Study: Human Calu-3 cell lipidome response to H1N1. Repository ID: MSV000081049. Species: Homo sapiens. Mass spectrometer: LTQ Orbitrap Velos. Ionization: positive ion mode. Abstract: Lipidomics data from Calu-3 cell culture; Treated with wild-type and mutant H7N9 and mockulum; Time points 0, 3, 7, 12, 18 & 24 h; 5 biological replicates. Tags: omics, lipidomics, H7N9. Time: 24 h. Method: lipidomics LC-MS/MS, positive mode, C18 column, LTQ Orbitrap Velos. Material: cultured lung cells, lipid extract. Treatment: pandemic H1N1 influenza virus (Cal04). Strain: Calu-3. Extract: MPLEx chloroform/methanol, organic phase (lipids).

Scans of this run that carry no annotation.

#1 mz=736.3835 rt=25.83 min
>40%: 546.2695
<10%: 183.9605,547.2426,717.8300,718.4806,719.5062

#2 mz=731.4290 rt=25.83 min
>40%: 184.0704
10-40%: 191.1395,619.2673
<10%: 97.0746,133.0841,135.0789,139.9901,185.0737,186.8896,187.1407,249.3129,609.5347

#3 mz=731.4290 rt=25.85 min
>40%: 714.4885
10-40%: 658.4091,713.8027
<10%: 184.0422,393.3425,675.4222,695.5023,696.5355,712.8107,722.7876

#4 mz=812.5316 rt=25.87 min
>40%: 207.9273,605.6014,627.6452,714.6674,725.5131
10-40%: 752.4000,794.5957
<10%: 528.0450,645.6354,719.4723,727.3651,753.4784,782.5299,795.6143

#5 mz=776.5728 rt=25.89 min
>40%: 591.6040
10-40%: 183.9788,450.7733,600.5416,658.5052,691.5293,716.4064,718.5959,732.5320,755.5205,758.3698,759.5026,767.3337
<10%: 652.6957

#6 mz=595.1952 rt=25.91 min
>40%: 184.0970,576.4286,577.4167
10-40%: 519.3882,534.8916,536.4898,537.3884,539.3278,551.1709,559.1592,578.3319,579.1593,585.8887,586.9321

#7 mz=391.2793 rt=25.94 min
>40%: 148.9277,279.0931
10-40%: 113.0362,166.9577,251.0056,261.0616,373.2520
<10%: 335.0608

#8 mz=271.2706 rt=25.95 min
>40%: 159.1468,231.9181
10-40%: 158.1516,241.9142
<10%: 193.0191,213.9074,229.9200,230.9242

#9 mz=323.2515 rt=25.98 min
>40%: 305.2582
10-40%: 210.9364,277.2463
<10%: 123.0978,207.2502,209.0406,245.1149,249.2545,263.2058,265.1439,279.0596,281.1082,287.2750,306.1186

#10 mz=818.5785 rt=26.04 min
>40%: 633.6740
10-40%: 731.5922,759.6158,782.6212,800.5795
<10%: 184.0532,530.5191,536.2030,561.3607,720.7057,732.6409,733.4506,791.5948,801.5568

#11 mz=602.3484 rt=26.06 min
>40%: 602.3476
10-40%: 166.0201,219.1713,384.1844
<10%: 241.1531

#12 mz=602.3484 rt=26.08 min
>40%: 384.1660
10-40%: 165.9376
<10%: 219.1741,241.1713,392.2447,584.2825
